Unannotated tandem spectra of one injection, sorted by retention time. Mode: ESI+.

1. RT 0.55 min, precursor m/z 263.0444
85.0305|0.040, 128.1069|0.052, 131.0558|0.058, 182.1195|0.223, 200.1282|0.797, 218.1383|0.168, 228.1242|0.350, 246.1347|1.000, 247.1371|0.046, 263.0465|0.081

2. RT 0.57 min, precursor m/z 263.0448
86.0965|0.122, 131.0588|0.110, 166.0701|0.047, 182.1194|0.062, 200.1300|0.559, 201.1322|0.053, 218.1382|0.211, 228.1225|0.419, 246.1333|1.000, 263.0478|0.057

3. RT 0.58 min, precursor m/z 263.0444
131.0589|0.102, 173.0774|0.054, 182.1185|0.148, 189.0066|0.049, 200.1284|0.594, 207.0195|0.072, 218.1413|0.189, 228.1230|0.287, 246.1344|1.000, 263.0446|0.062

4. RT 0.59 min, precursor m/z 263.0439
128.1069|0.057, 131.0554|0.075, 182.1174|0.052, 200.1291|0.309, 201.1276|0.053, 218.1359|0.065, 228.1227|0.256, 246.1340|1.000, 247.1401|0.041, 263.0433|0.086

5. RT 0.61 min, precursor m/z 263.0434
86.0951|0.117, 131.0606|0.063, 170.9966|0.113, 182.1181|0.054, 189.0076|0.066, 200.1279|0.371, 218.1381|0.158, 228.1237|0.294, 246.1334|1.000, 247.1371|0.059

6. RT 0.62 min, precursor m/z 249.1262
157.0171|0.159, 171.0674|0.185, 172.0768|0.168, 202.0876|0.910, 203.0922|0.215, 219.1138|0.254, 220.0970|0.542, 221.1010|0.234, 232.0956|0.154, 249.1243|1.000

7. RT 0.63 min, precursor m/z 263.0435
87.0447|0.061, 131.0578|0.104, 182.1188|0.088, 189.0099|0.100, 200.1290|0.348, 207.0189|0.161, 218.1360|0.093, 228.1227|0.140, 246.1339|1.000, 263.0432|0.061

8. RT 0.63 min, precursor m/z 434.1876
134.0621|0.086, 146.1676|0.101, 150.9834|0.072, 153.1045|0.079, 198.1658|0.083, 253.0783|0.142, 321.0567|0.115, 374.1776|0.081, 380.4300|0.074, 434.1920|1.000

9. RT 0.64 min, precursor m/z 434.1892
159.0646|0.070, 169.0983|0.082, 201.0695|0.154, 213.9923|0.059, 233.0355|0.064, 243.1138|0.074, 253.0252|0.064, 287.0187|0.061, 415.2617|0.064, 434.1894|1.000

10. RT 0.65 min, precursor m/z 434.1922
137.0472|0.055, 155.1144|0.080, 156.0762|0.055, 183.1153|0.059, 213.0687|0.064, 235.0496|0.057, 257.1958|0.084, 272.1352|0.069, 363.1102|0.077, 434.1894|1.000

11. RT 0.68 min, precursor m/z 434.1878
169.0996|0.287, 238.1572|0.069, 240.1718|0.084, 252.0794|0.079, 257.2038|0.077, 374.1683|0.136, 375.0559|0.075, 400.2174|0.090, 416.1884|0.069, 434.1908|1.000

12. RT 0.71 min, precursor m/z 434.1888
127.0835|0.093, 155.1144|0.071, 159.0625|0.095, 169.0963|0.077, 202.0006|0.073, 266.1045|0.071, 267.1820|0.081, 323.1560|0.105, 392.1757|0.075, 434.1907|1.000

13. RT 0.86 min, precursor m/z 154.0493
125.6494|0.119, 134.5411|0.116, 154.0516|1.000

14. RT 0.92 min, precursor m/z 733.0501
115.0397|0.347, 149.0213|0.234, 377.0137|0.709, 377.2211|0.290, 386.0134|0.266, 455.9974|0.371, 584.8278|0.258, 591.0725|0.314, 622.0312|0.855, 644.0062|1.000

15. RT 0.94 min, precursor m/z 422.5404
112.9953|0.613, 147.0729|0.387, 149.0180|0.548, 167.0202|0.484, 267.9539|0.376, 274.9386|0.376, 283.9569|0.387, 331.9497|0.484, 375.2257|0.355, 377.0274|1.000

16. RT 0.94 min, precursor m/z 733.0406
149.0119|0.648, 167.0921|0.220, 377.0148|0.289, 386.0223|0.484, 521.9946|0.258, 540.0009|0.264, 540.3613|0.208, 622.0353|1.000, 641.0166|0.195, 643.9938|0.314

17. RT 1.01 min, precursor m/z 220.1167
90.0543|0.292, 155.0752|0.066, 163.0342|0.078, 169.0489|0.074, 173.1232|0.099, 184.1075|0.078, 196.0290|0.068, 202.1102|0.142, 217.1092|0.091, 220.1200|1.000

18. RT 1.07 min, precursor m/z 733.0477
115.0354|0.283, 149.0112|0.249, 182.0799|0.106, 376.7306|0.115, 376.7678|0.118, 519.9824|0.128, 622.0292|1.000, 623.0446|0.128, 636.4178|0.162, 644.0052|0.265

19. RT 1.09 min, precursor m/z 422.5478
85.0819|0.280, 130.9967|0.370, 185.0988|0.310, 188.0888|0.280, 195.0267|0.380, 265.0439|0.330, 271.9466|0.280, 287.9447|0.330, 335.8624|0.430, 377.0199|1.000

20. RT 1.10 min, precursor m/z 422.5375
120.0823|0.955, 188.1100|0.818, 226.0607|0.773, 269.9399|0.614, 376.6510|0.682, 380.8427|1.000, 385.9554|0.932, 385.9914|0.727, 388.1689|0.727, 407.3395|0.682

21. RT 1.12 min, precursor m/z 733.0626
131.0013|0.151, 185.9553|0.085, 376.4594|0.110, 377.0154|0.241, 539.9990|0.087, 571.8561|0.113, 622.0344|1.000, 623.0369|0.177, 640.9817|0.151, 644.0128|0.151

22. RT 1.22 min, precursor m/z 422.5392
87.0440|0.368, 116.0634|0.305, 131.0008|0.453, 149.0131|0.621, 270.3399|0.337, 270.9387|0.305, 290.9322|0.421, 377.0229|1.000, 386.0248|0.800, 420.1578|0.316

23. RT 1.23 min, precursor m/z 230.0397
84.0838|0.889, 99.0413|0.639, 110.0744|0.556, 115.9719|0.472, 130.0870|1.000, 143.9908|0.611, 147.1118|0.639, 164.0338|0.666, 203.0218|0.611

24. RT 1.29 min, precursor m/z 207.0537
119.0853|0.074, 148.0468|0.100, 161.0510|0.103, 162.0540|1.000, 163.0549|0.118, 165.9147|0.112, 189.0581|0.112, 197.1254|0.085, 203.9343|0.097, 207.0558|0.079

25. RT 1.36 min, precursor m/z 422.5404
149.0125|0.687, 167.0234|0.548, 182.9695|0.261, 187.1074|0.235, 224.0634|0.356, 377.0171|1.000, 391.9193|0.261, 398.8729|0.226, 411.9731|0.278, 415.9662|0.261

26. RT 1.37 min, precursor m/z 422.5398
174.0592|0.500, 185.0305|0.619, 234.2510|0.566, 254.0508|0.553, 289.9456|0.434, 300.0346|0.434, 355.2046|0.540, 375.2182|0.447, 377.0140|1.000, 392.8405|0.447

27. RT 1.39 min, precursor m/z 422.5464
136.0777|0.459, 149.0092|0.729, 239.0538|0.487, 249.1162|0.365, 334.9647|0.351, 351.1587|0.378, 370.1808|0.392, 377.0171|1.000, 403.1420|0.351, 413.9821|0.500

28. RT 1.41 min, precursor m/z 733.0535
115.0321|0.153, 130.9991|0.289, 377.0175|0.753, 397.0226|0.153, 422.0804|0.140, 602.0125|0.187, 622.0276|1.000, 644.0058|0.523, 650.5018|0.140, 697.9863|0.166

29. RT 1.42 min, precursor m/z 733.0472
149.0182|0.203, 217.0803|0.148, 376.0261|0.135, 377.0192|0.588, 386.0285|0.293, 622.0267|1.000, 623.0311|0.187, 643.8703|0.125, 644.0057|0.743, 645.0312|0.132

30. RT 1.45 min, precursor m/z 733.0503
115.0387|0.190, 131.0003|0.309, 149.0122|0.148, 423.0669|0.129, 532.4141|0.119, 540.0027|0.203, 602.0227|0.138, 622.0288|1.000, 623.0255|0.222, 644.0251|0.354

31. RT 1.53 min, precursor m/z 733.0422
131.0007|0.174, 149.0092|0.347, 175.0890|0.140, 376.4617|0.170, 377.0191|0.362, 558.0135|0.158, 622.0321|1.000, 623.0441|0.181, 624.0295|0.151, 644.0138|0.392

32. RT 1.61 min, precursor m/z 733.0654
274.9284|0.180, 339.0048|0.191, 376.9502|0.197, 377.0189|0.350, 439.9763|0.229, 558.0047|0.213, 602.0261|0.312, 622.0311|1.000, 623.0472|0.180, 644.0118|0.623

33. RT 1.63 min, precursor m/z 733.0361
131.0001|0.088, 223.0509|0.173, 247.9307|0.085, 262.9740|0.090, 328.0081|0.082, 377.0184|0.343, 558.0070|0.082, 602.0157|0.085, 622.0277|1.000, 644.0104|0.131

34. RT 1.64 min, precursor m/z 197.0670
83.0226|0.071, 140.0476|0.221, 154.0077|0.079, 154.0742|0.056, 157.0431|0.059, 172.0447|0.061, 172.9922|0.064, 174.9815|0.081, 197.0684|1.000

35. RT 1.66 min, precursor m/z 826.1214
146.0653|0.093, 186.0922|0.088, 188.0690|0.367, 203.1422|0.085, 205.0967|0.292, 268.9853|0.098, 277.1028|0.088, 540.0278|0.096, 622.0251|1.000, 623.0325|0.320

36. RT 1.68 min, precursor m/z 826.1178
146.0606|0.153, 188.0693|0.265, 205.0961|0.102, 305.1452|0.084, 393.9704|0.105, 594.9345|0.087, 622.0274|1.000, 623.0311|0.255, 624.0438|0.089, 700.5089|0.087

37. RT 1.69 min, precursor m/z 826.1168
188.0697|0.285, 205.0967|0.240, 395.8929|0.099, 475.9893|0.071, 539.9965|0.109, 622.0300|1.000, 623.0284|0.176, 624.0284|0.125, 627.1857|0.073, 741.9478|0.073

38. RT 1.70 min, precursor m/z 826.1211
160.0675|0.051, 188.0693|0.287, 189.0739|0.047, 205.0987|0.100, 327.9659|0.073, 540.0062|0.050, 621.9495|0.053, 622.0296|1.000, 623.0352|0.266, 624.0466|0.073

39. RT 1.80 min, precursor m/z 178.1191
84.0877|0.177, 96.0869|0.215, 119.0502|0.304, 131.0033|0.304, 131.9790|0.203, 132.1012|0.203, 146.9623|0.177, 149.0162|0.285, 160.0394|0.203, 167.0214|1.000

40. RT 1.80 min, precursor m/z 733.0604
130.9992|0.172, 223.0468|0.109, 376.4485|0.124, 377.0221|0.401, 383.0363|0.131, 415.9799|0.202, 622.0277|1.000, 623.0428|0.217, 644.0128|0.476, 683.9834|0.142

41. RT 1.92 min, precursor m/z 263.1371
101.0590|0.040, 132.0840|0.038, 149.0248|0.036, 163.0768|0.036, 207.0198|0.040, 234.0674|0.034, 245.9845|0.033, 261.0864|0.043, 261.1325|1.000, 263.1369|0.489

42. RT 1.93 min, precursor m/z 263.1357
86.0913|0.030, 261.1320|1.000, 263.1370|0.232

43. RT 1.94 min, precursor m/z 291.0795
167.0819|0.072, 197.1637|0.072, 216.9389|0.072, 216.9924|0.072, 231.0674|0.074, 266.9990|0.098, 282.8161|0.094, 289.0902|0.904, 289.1709|0.154, 291.0793|1.000

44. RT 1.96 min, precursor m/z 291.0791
172.9519|0.115, 195.0547|0.120, 219.0366|0.134, 221.0704|0.186, 224.1376|0.125, 231.0908|0.151, 272.1400|0.104, 289.0888|1.000, 289.1626|0.118, 291.0818|0.899

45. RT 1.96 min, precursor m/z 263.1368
261.1318|1.000, 263.1359|0.362

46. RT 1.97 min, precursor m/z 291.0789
187.1019|0.064, 195.0542|0.083, 205.0186|0.073, 219.0867|0.064, 231.0843|0.086, 249.0391|0.076, 289.0492|0.073, 289.0889|1.000, 289.1628|0.063, 291.0830|0.660

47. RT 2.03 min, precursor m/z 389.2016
146.0941|0.070, 152.0722|0.054, 230.1394|0.121, 316.1004|0.089, 348.1506|0.054, 355.1861|0.095, 356.0607|0.070, 373.1979|0.066, 387.1646|0.057, 389.2034|1.000

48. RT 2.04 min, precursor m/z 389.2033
86.0933|0.077, 182.0921|0.073, 197.1039|0.117, 201.0866|0.057, 230.1393|0.073, 230.1716|0.062, 295.0532|0.060, 302.0755|0.063, 355.1967|0.063, 389.2029|1.000

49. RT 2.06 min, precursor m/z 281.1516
118.0844|0.323, 125.9870|0.314, 137.0578|0.343, 151.0486|0.333, 165.0481|0.490, 165.1008|0.323, 178.0784|0.343, 183.1143|1.000, 236.0896|0.323, 279.1750|0.402

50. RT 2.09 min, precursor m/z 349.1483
84.0775|0.131, 124.1114|0.108, 174.0883|0.115, 187.0780|0.105, 202.0960|0.121, 209.1745|0.098, 259.1147|0.157, 283.0127|0.108, 290.1540|0.108, 349.1444|1.000

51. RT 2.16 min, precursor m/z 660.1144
202.0182|0.106, 246.0086|0.121, 264.0221|0.278, 282.0272|0.624, 283.0297|0.162, 300.0369|0.094, 453.0592|1.000, 454.0655|0.237, 455.0804|0.097, 471.0707|0.255

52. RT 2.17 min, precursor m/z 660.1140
246.0057|0.128, 264.0166|0.351, 265.0224|0.170, 282.0308|0.655, 283.0278|0.183, 300.0382|0.158, 453.0592|1.000, 454.0625|0.232, 471.0773|0.328, 472.0738|0.117

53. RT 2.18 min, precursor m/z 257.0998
114.0890|0.042, 134.0700|0.040, 139.0920|0.038, 151.0780|0.040, 155.9769|0.041, 162.0504|0.054, 175.0933|0.040, 180.9989|0.046, 223.0634|0.041, 257.0988|1.000

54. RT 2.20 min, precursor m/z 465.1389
141.0556|0.074, 143.0357|0.069, 159.0893|0.072, 244.0642|0.069, 252.0908|0.069, 271.0607|0.069, 315.1776|0.082, 367.9136|0.078, 463.1954|0.104, 465.1414|1.000

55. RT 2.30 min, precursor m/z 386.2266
131.0718|0.156, 143.0736|0.106, 269.1711|0.139, 283.1337|0.113, 339.8896|0.109, 366.7710|0.159, 367.1903|0.109, 370.1120|0.136, 384.1082|0.156, 386.2284|1.000

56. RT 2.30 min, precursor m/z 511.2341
110.0664|0.100, 158.0663|0.100, 186.0727|0.108, 198.0831|0.108, 307.1317|0.087, 366.1613|0.087, 431.2355|0.100, 508.2002|0.111, 509.1600|0.309, 511.2326|1.000

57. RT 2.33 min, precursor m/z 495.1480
242.1250|0.043, 250.1031|0.046, 328.1137|0.065, 375.2032|0.127, 405.0872|0.048, 449.1149|0.043, 492.2029|0.060, 493.1311|0.120, 493.1990|0.062, 495.1495|1.000

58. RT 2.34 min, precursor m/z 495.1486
124.9411|0.034, 130.9956|0.036, 142.9403|0.051, 213.9864|0.042, 226.1228|0.028, 251.1540|0.031, 287.1461|0.037, 375.2007|0.134, 493.1874|0.063, 495.1477|1.000

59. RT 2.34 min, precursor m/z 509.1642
239.0870|0.124, 251.0646|0.048, 295.1797|0.048, 327.2030|0.066, 349.1815|0.074, 376.2258|0.049, 391.1894|0.049, 429.1561|0.054, 507.1403|0.093, 509.1640|1.000

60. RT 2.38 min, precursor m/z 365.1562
363.1630|1.000, 365.1574|0.251

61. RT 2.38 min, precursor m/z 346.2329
89.0591|0.511, 133.0858|0.444, 134.0887|0.058, 177.1120|0.214, 221.1392|0.045, 239.1487|0.054, 327.2013|1.000, 328.2051|0.315, 329.2056|0.047, 344.2303|0.045

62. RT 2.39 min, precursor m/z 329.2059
89.0592|0.971, 90.0625|0.056, 133.0855|1.000, 134.0896|0.060, 177.1124|0.382, 178.1162|0.036, 221.1382|0.066, 239.1478|0.067, 283.1760|0.071, 327.2012|0.825

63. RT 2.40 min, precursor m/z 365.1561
305.1575|0.059, 363.1620|1.000, 365.1570|0.960

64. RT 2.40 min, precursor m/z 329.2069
89.0592|1.000, 90.0627|0.060, 133.0856|0.955, 134.0887|0.099, 177.1120|0.333, 178.1162|0.033, 221.1389|0.069, 239.1495|0.065, 283.1753|0.067, 327.2012|0.787

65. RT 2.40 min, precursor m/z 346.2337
89.0590|0.514, 133.0856|0.497, 134.0898|0.047, 177.1114|0.200, 183.0780|0.100, 221.1381|0.042, 327.2012|1.000, 328.2039|0.318, 329.2061|0.050, 344.2290|0.056

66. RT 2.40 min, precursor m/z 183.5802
100.9915|0.061, 126.0445|0.064, 137.0130|0.043, 139.0517|0.355, 145.0166|0.086, 148.0575|0.221, 159.9678|0.047, 161.0647|1.000, 163.0283|0.256, 181.0358|0.051

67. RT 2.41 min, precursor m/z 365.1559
305.1571|0.109, 363.1630|1.000, 365.1578|0.253

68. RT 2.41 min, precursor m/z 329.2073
89.0590|1.000, 90.0627|0.059, 133.0857|0.909, 134.0894|0.090, 177.1120|0.385, 178.1151|0.050, 221.1393|0.070, 239.1485|0.062, 283.1752|0.067, 327.2011|0.830

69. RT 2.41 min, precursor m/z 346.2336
89.0591|0.499, 133.0858|0.508, 134.0900|0.039, 177.1123|0.194, 183.0776|0.046, 221.1383|0.046, 327.2012|1.000, 328.2048|0.304, 329.2057|0.057, 344.2292|0.058

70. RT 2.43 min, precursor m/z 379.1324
233.0676|0.052, 251.0759|0.054, 259.1647|0.040, 277.0965|0.047, 319.1339|0.215, 320.1470|0.037, 321.1184|0.033, 377.1412|1.000, 379.1307|0.922

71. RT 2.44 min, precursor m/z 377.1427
114.0909|0.022, 131.0023|0.014, 146.0623|0.018, 166.1237|0.014, 195.0525|0.014, 200.1263|0.015, 261.1267|0.016, 319.1357|0.178, 320.1416|0.016, 377.1417|1.000

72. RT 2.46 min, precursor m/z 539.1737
192.0687|0.032, 228.1396|0.030, 419.2267|0.137, 437.2292|0.036, 456.0746|0.037, 520.1985|0.033, 537.1570|0.115, 537.2258|0.047, 537.3088|0.037, 539.1758|1.000

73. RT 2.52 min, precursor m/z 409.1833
407.1890|1.000, 409.1839|0.572

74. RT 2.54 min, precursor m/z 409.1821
349.1803|0.079, 407.1892|1.000, 409.1841|0.675

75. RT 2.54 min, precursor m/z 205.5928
139.0510|0.275, 145.0169|0.168, 148.0576|0.209, 161.0653|1.000, 162.0653|0.054, 163.0264|0.295, 181.0395|0.175, 183.0782|0.844, 184.0827|0.061, 189.0424|0.216

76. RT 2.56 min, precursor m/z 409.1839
349.1845|0.114, 407.1888|1.000, 409.1867|0.104

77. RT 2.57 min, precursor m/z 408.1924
349.1842|0.532, 350.1881|0.087, 351.1880|0.029, 408.1928|1.000

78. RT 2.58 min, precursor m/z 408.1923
349.1841|0.534, 350.1904|0.101, 408.1924|1.000

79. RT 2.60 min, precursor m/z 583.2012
251.0798|0.046, 264.1115|0.037, 278.9373|0.037, 463.2467|0.140, 464.2559|0.041, 483.2692|0.073, 484.2778|0.055, 543.2119|0.050, 567.2652|0.040, 583.2014|1.000

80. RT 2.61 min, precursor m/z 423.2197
149.0108|0.085, 161.1317|0.037, 167.0218|0.044, 203.9915|0.047, 305.1512|0.039, 326.1210|0.040, 363.1612|0.144, 377.0150|0.070, 421.1681|1.000, 423.2192|0.887

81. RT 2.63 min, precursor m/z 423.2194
130.9991|0.108, 227.1049|0.122, 274.1950|0.119, 301.1568|0.116, 321.1511|0.105, 377.0180|0.184, 403.1707|0.162, 421.1086|0.108, 421.1761|0.341, 423.2220|1.000

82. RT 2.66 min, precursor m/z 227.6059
126.0470|0.120, 139.0524|0.214, 145.0164|0.139, 161.0649|0.635, 163.0274|0.317, 181.0394|0.214, 183.0779|0.627, 189.0440|0.240, 205.0918|1.000, 207.0541|0.588

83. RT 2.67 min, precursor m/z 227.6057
139.0507|0.218, 145.0168|0.197, 161.0649|0.450, 163.0285|0.412, 181.0425|0.154, 183.0785|0.898, 189.0441|0.161, 205.0909|1.000, 207.0552|0.678, 225.0671|0.204

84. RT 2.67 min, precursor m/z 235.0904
147.0370|0.160, 161.0644|0.353, 174.0757|0.144, 177.0573|0.131, 183.0774|0.300, 203.0726|0.116, 205.0114|0.105, 205.0900|0.363, 213.0747|0.153, 235.0909|1.000

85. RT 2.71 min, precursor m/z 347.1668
155.1200|0.031, 170.8834|0.034, 187.1462|0.110, 193.1352|0.030, 215.1414|0.031, 270.8848|0.038, 286.1667|0.033, 345.1539|0.159, 345.1954|0.033, 347.1672|1.000

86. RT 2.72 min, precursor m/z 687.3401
227.0562|0.029, 525.2868|0.197, 526.2902|0.033, 564.6555|0.031, 623.8242|0.027, 672.3240|0.024, 684.3370|0.042, 685.2753|0.132, 685.3333|0.046, 687.3398|1.000

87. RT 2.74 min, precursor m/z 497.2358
495.2410|1.000, 497.2360|0.695

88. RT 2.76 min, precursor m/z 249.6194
145.0177|0.143, 161.0645|0.349, 163.0275|0.155, 181.0382|0.103, 183.0780|0.213, 189.0431|0.104, 205.0914|0.275, 207.0546|0.381, 227.1050|1.000, 233.0707|0.245

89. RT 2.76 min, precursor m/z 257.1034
138.0339|0.176, 147.0386|0.277, 160.0453|0.233, 179.0002|0.186, 182.0570|0.212, 204.0749|0.151, 205.0145|0.186, 235.0911|0.129, 249.0421|0.091, 257.1047|1.000

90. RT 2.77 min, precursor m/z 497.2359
437.2359|0.094, 495.2411|1.000, 497.2369|0.251

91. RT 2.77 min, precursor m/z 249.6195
161.0635|0.291, 163.0274|0.229, 174.0723|0.124, 181.0387|0.137, 183.0791|0.179, 189.0441|0.135, 205.0912|0.443, 207.0542|0.425, 227.1044|1.000, 233.0711|0.224

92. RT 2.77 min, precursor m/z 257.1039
139.0490|0.274, 147.0393|0.621, 161.0619|0.307, 174.0742|0.234, 183.0739|0.548, 204.0692|0.406, 205.0894|0.284, 234.0930|0.234, 249.0444|0.205, 257.1025|1.000

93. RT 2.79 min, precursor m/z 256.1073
147.0381|0.062, 160.0497|0.039, 161.0634|0.056, 174.0740|0.067, 181.0635|0.041, 183.0764|0.087, 205.0954|0.106, 227.1055|0.079, 251.0732|0.039, 256.1085|1.000

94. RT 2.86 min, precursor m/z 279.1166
86.0970|0.407, 120.0828|0.246, 138.0320|0.410, 147.0393|1.000, 160.0439|0.358, 182.0583|0.462, 204.0756|0.237, 205.0149|0.367, 257.1137|0.173, 279.1185|0.661

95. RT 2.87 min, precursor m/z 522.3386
89.0592|0.534, 133.0857|0.502, 177.1123|0.213, 221.1380|0.082, 309.1893|0.040, 503.3062|1.000, 504.3097|0.227, 505.3118|0.053, 520.3323|0.849, 522.3379|0.052

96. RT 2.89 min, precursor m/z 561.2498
89.0575|0.061, 177.1183|0.090, 256.1394|0.049, 312.0938|0.049, 373.1808|0.048, 375.1250|0.062, 404.0344|0.057, 504.3123|0.048, 558.2368|0.058, 561.2503|1.000

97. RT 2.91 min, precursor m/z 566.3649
89.0593|0.394, 133.0858|0.406, 177.1126|0.160, 221.1384|0.050, 265.1642|0.031, 547.3322|0.672, 548.3360|0.182, 549.3394|0.049, 564.3589|1.000, 566.3624|0.055

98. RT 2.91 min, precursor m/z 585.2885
583.2950|0.586, 585.2891|1.000

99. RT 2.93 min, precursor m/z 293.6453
161.0652|0.417, 163.0272|0.369, 205.0918|0.236, 207.0541|0.731, 218.0989|0.256, 233.0709|0.363, 249.1166|0.529, 251.0809|0.763, 271.1315|1.000, 277.0963|0.799

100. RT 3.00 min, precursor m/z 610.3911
89.0594|0.320, 133.0858|0.314, 177.1122|0.123, 221.1386|0.033, 591.3583|0.490, 592.3610|0.135, 608.3856|1.000, 610.3899|0.066

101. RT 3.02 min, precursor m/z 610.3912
89.0593|0.306, 133.0858|0.347, 177.1121|0.133, 221.1389|0.042, 591.3584|0.457, 592.3627|0.131, 593.3654|0.032, 608.3852|1.000, 610.3902|0.064

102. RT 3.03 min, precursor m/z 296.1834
80.0552|0.262, 89.0594|1.000, 90.0612|0.121, 111.0714|0.100, 124.0804|0.243, 133.0842|0.512, 134.0907|0.072, 146.0949|0.096, 155.0985|0.090, 177.1110|0.244

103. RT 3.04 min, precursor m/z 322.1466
89.0571|0.177, 155.0482|0.132, 160.0474|0.224, 164.0659|0.156, 182.0585|0.150, 196.0985|0.258, 203.0735|0.183, 205.0905|0.169, 249.1102|0.128, 322.1469|1.000

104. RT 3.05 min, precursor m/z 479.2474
89.0593|0.023, 120.0801|0.020, 305.1525|0.012, 419.2275|0.022, 439.7115|0.014, 461.2455|0.014, 471.2323|0.012, 476.2995|0.013, 477.2275|0.013, 479.2459|1.000

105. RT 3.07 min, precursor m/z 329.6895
89.0592|1.000, 90.0600|0.046, 133.0851|0.564, 144.0772|0.716, 166.0904|0.593, 177.1109|0.278, 188.1029|0.229, 210.1157|0.112, 221.1382|0.074, 232.1313|0.076

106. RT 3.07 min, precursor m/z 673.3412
347.1584|0.031, 671.3474|0.813, 673.3418|1.000

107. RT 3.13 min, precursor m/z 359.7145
89.0590|1.000, 133.0858|0.595, 144.0771|0.392, 166.0918|0.408, 177.1119|0.255, 188.1034|0.283, 251.0816|0.184, 277.0963|0.164, 337.1705|0.175, 351.2032|0.237

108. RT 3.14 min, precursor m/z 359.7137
89.0595|1.000, 133.0857|0.606, 144.0779|0.390, 166.0903|0.384, 177.1138|0.239, 188.1034|0.393, 210.1180|0.298, 251.0800|0.213, 337.1714|0.234, 351.2000|0.328

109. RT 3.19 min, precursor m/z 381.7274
89.0594|1.000, 133.0858|0.704, 144.0765|0.339, 166.0905|0.506, 177.1122|0.312, 188.1036|0.422, 210.1169|0.162, 221.1402|0.144, 232.1321|0.150, 373.2156|0.333

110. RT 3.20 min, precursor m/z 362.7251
80.0544|0.188, 89.0591|1.000, 102.0680|0.177, 124.0807|0.161, 133.0857|0.989, 146.0940|0.101, 155.0993|0.273, 177.1128|0.424, 199.1262|0.081, 221.1368|0.080

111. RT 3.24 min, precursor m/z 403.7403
89.0591|1.000, 133.0857|0.744, 144.0767|0.361, 166.0907|0.489, 177.1125|0.323, 188.1041|0.445, 210.1180|0.295, 254.1420|0.202, 395.2284|0.763, 395.7288|0.259

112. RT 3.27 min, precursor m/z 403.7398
89.0591|1.000, 133.0852|0.859, 144.0766|0.356, 166.0908|0.636, 177.1134|0.291, 188.1033|0.324, 210.1161|0.489, 232.1295|0.236, 395.2271|0.557, 395.7284|0.295

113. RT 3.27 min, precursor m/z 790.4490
133.0844|0.022, 387.0689|0.022, 520.0718|0.017, 769.4800|0.022, 786.3914|0.020, 786.4952|0.037, 787.3520|0.023, 787.4842|0.039, 788.3630|0.025, 790.4504|1.000

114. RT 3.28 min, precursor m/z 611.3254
133.0838|0.040, 551.2983|0.023, 552.3032|0.017, 569.3442|0.026, 600.8389|0.016, 603.3224|0.063, 608.3253|0.027, 609.2113|0.016, 609.2852|0.023, 611.3263|1.000

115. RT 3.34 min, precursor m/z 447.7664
89.0591|0.865, 133.0856|1.000, 166.0902|0.374, 177.1112|0.497, 188.1041|0.300, 210.1162|0.301, 232.1299|0.373, 254.1409|0.258, 276.1547|0.216, 439.2529|0.834

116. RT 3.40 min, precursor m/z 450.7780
87.0429|0.104, 89.0594|0.832, 102.0667|0.201, 124.0797|0.088, 133.0854|1.000, 146.0952|0.095, 155.0998|0.245, 177.1130|0.744, 199.1257|0.165, 221.1400|0.178

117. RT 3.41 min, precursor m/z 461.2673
89.0593|1.000, 133.0854|0.958, 144.0769|0.232, 155.0987|0.130, 166.0908|0.227, 177.1120|0.435, 188.1050|0.280, 199.1240|0.103, 210.1170|0.142, 221.1404|0.224

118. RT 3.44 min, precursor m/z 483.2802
89.0592|1.000, 133.0852|0.852, 144.0775|0.249, 155.1002|0.106, 166.0896|0.339, 177.1127|0.407, 188.1036|0.208, 199.1264|0.126, 210.1156|0.207, 221.1391|0.198

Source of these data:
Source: Homo sapiens
Mass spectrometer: maXis impact HD
Extract: 90% ethanol-water
Method: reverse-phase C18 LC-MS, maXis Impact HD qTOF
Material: stool (fecal swab)
Dataset: American Gut Phase 1 - Metabolomics
Keywords: human, stool, fecal, metabolome
